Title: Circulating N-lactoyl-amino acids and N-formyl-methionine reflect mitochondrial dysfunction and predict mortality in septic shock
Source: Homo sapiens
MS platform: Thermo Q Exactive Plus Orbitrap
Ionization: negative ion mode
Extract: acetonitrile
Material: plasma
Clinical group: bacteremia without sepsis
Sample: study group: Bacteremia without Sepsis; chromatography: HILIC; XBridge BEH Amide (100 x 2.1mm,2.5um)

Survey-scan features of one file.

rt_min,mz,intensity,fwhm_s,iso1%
4.05,175.098,1.1e5,8,-
4.05,158.061,1.1e5,23,-
4.05,398.213,1.1e5,6,-
4.05,568.125,9.4e4,5,-
4.05,624.348,7.1e4,6,-
4.07,261.041,1.2e6,7,-
4.07,116.051,8.9e5,6,-
4.07,366.109,8.5e5,10,-
4.07,239.060,7.3e5,6,-
4.07,327.652,6.0e5,6,-
4.07,220.976,5.4e5,7,-
4.07,407.173,4.7e5,5,-
4.07,286.074,4.7e5,5,-
4.07,219.068,4.4e5,6,-
4.07,388.107,4.4e5,5,-
4.07,216.981,4.3e5,7,-
4.07,263.038,4.1e5,7,-
4.07,144.067,4.0e5,7,-
4.07,204.080,3.7e5,7,-
4.07,289.037,3.2e5,6,-
4.07,241.057,2.7e5,7,-
4.07,319.000,2.4e5,8,-
4.07,465.138,2.0e5,5,-
4.07,487.113,1.9e5,5,-
4.07,263.094,1.7e5,10,-
4.07,99.020,1.3e5,23,-
4.07,220.065,1.2e5,6,-
4.09,491.287,1.3e6,10,30
4.09,528.046,1.1e6,6,-
4.09,89.021,1.0e6,6,-
4.09,257.035,7.9e5,6,-
4.09,283.119,6.2e5,7,-
4.09,315.042,5.3e5,8,-
4.09,245.114,4.2e5,10,-
4.09,246.992,4.2e5,6,-
4.09,118.031,4.0e5,5,-
4.09,349.017,3.0e5,5,-
4.09,313.057,2.7e5,14,-
4.09,222.078,2.6e5,8,-
4.09,247.063,2.5e5,12,-
4.09,259.013,2.5e5,8,-
4.09,289.084,2.1e5,6,-
4.09,368.120,1.8e5,6,-
4.09,137.024,1.7e5,9,-
4.09,286.057,1.7e5,5,-
4.09,163.061,1.7e5,10,-
4.09,149.993,1.5e5,9,-
4.09,291.090,1.5e5,8,-
4.09,292.048,1.5e5,7,-
4.09,264.091,1.5e5,20,-
4.09,320.997,1.5e5,6,-
4.09,182.032,1.2e5,12,-
4.09,273.986,1.0e5,9,-
4.09,307.104,9.0e4,7,-
4.11,269.088,1.2e6,7,9
4.11,283.030,9.5e5,9,-
4.11,71.014,8.5e5,9,-
4.11,272.098,8.0e5,6,-
4.11,348.149,6.5e5,7,-
4.11,196.048,4.3e5,6,-
4.11,530.043,4.1e5,6,-
4.11,282.034,3.4e5,8,-
4.11,344.135,2.7e5,7,-
4.11,233.067,2.5e5,7,-
4.11,143.035,2.5e5,14,-
4.11,114.024,2.5e5,8,-
4.11,285.146,2.5e5,6,-
4.11,427.197,2.2e5,7,-
4.11,294.135,1.8e5,8,-
4.11,596.274,1.8e5,5,-
4.11,307.140,1.7e5,12,-
4.11,245.048,1.5e5,9,-
4.11,373.062,1.5e5,5,-
4.11,283.012,1.3e5,7,-
4.11,129.017,1.2e5,7,-
4.11,148.980,7.7e4,8,-
4.13,221.012,1.2e6,6,-
4.13,90.019,1.2e6,7,-
4.13,204.048,1.1e6,7,8
4.13,201.038,8.8e5,7,-
4.13,182.066,8.7e5,7,-
4.13,115.020,7.6e5,10,-
4.13,333.119,6.2e5,6,-
4.13,227.033,5.6e5,6,-
4.13,165.069,5.5e5,7,-
4.13,223.082,5.3e5,8,-
4.13,185.076,4.9e5,6,-
4.13,93.039,4.4e5,8,-
4.13,207.058,3.8e5,8,-
4.13,261.079,3.4e5,7,-
4.13,98.949,3.2e5,46,-
4.13,199.038,3.1e5,8,-
4.13,144.046,2.9e5,20,-
4.13,275.114,2.5e5,5,-
4.13,195.066,2.4e5,5,-
4.13,345.087,2.4e5,3,-
4.13,296.043,2.2e5,3,-
4.13,115.921,1.9e5,7,-
4.13,236.094,1.4e5,9,-
4.13,242.052,1.3e5,9,-
4.13,126.017,1.3e5,27,-
4.13,118.066,1.3e5,7,-
4.13,171.066,8.8e4,16,-
4.15,337.057,1.1e6,6,-
4.15,315.075,9.7e5,6,-
4.15,207.078,8.7e5,8,-
4.15,84.951,5.5e5,47,-
4.15,118.031,4.5e5,5,-
4.15,317.073,3.5e5,6,-
4.15,342.094,2.5e5,5,-
4.15,319.067,2.3e5,12,-
4.15,273.075,1.6e5,7,-
4.15,176.002,1.5e5,7,-
4.15,182.046,1.5e5,8,-
4.15,125.001,1.3e5,6,-
4.15,235.045,9.3e4,8,-
4.15,287.992,9.2e4,8,-
4.17,489.271,1.2e6,8,31
4.17,627.375,9.8e5,7,38
4.17,117.056,8.1e5,7,-
4.17,171.028,6.0e5,12,-
4.17,428.077,5.8e5,6,-
4.17,262.987,5.8e5,6,-
4.17,147.066,5.6e5,9,-
4.17,89.034,5.0e5,7,-
4.17,202.068,4.8e5,6,-
4.17,366.125,4.6e5,5,-
4.17,270.110,4.0e5,8,-
4.17,205.078,3.8e5,5,-
4.17,174.038,3.7e5,10,-
4.17,145.062,2.7e5,6,-
4.17,339.054,2.6e5,5,-
4.17,146.061,2.3e5,9,-
4.17,246.075,2.2e5,9,-
4.17,431.228,2.0e5,6,-
4.17,389.152,1.9e5,5,-
4.17,363.060,1.8e5,5,-
4.17,164.058,1.6e5,7,-
4.17,222.031,1.5e5,9,-
4.17,309.086,1.5e5,7,-
4.17,288.986,1.4e5,12,-
4.17,162.056,1.2e5,10,-
4.17,126.905,9.2e4,33,-
4.17,148.040,8.9e4,22,-
4.19,235.040,5.2e5,5,-
4.19,89.053,4.7e5,13,-
4.19,92.065,3.4e5,13,-
4.19,74.025,1.9e5,18,-
4.19,309.109,1.8e5,6,-
4.19,236.079,6.8e4,5,-
4.20,443.229,5.1e5,8,30
4.20,280.071,5.1e5,6,-
4.20,270.008,4.4e5,6,-
4.20,152.035,3.8e5,6,-
4.20,221.006,3.3e5,7,-
4.20,154.062,2.8e5,6,-
4.20,282.068,2.0e5,6,-
4.20,202.072,1.3e5,10,-
4.20,150.887,1.2e5,13,-
4.20,185.022,9.1e4,11,-
4.22,290.068,8.6e5,5,-
4.22,377.090,5.6e5,6,-
4.22,388.107,4.9e5,5,32
4.22,215.104,4.3e5,6,-
4.22,127.040,3.3e5,6,-
4.22,286.063,3.1e5,4,-
4.22,289.072,2.6e5,6,-
4.22,441.212,2.1e5,9,29
4.22,293.014,2.0e5,5,-
4.22,112.017,1.9e5,5,-
4.22,610.359,1.7e5,6,-
4.22,346.133,1.1e5,7,-
4.22,169.062,1.1e5,6,-
4.22,256.237,9.7e4,50,-
4.22,127.015,9.4e4,52,-
4.22,119.947,8.5e4,6,-
4.22,178.051,7.4e4,12,-
4.24,173.057,8.7e5,6,-
4.24,190.072,7.7e5,6,-
4.24,99.009,7.6e5,7,-
4.24,200.061,5.8e5,6,-
4.24,159.078,5.8e5,5,-
4.24,174.017,5.6e5,6,-
4.24,553.229,5.1e5,6,38
4.24,186.077,4.6e5,6,-
4.24,167.013,2.4e5,5,-
4.24,339.166,2.3e5,5,-
4.24,254.016,2.1e5,5,-
4.24,233.085,1.8e5,7,-
4.24,152.884,1.3e5,11,-
4.24,246.999,1.1e5,5,-
4.24,242.080,9.1e4,5,-
4.24,236.104,8.2e4,5,-
4.24,530.297,7.6e4,6,-
4.26,188.093,4.0e5,6,-
4.26,212.091,2.6e5,7,-
4.26,158.082,2.1e5,8,-
4.26,151.061,1.9e5,6,-
4.26,131.084,1.7e5,7,-
4.26,159.056,1.5e5,14,-
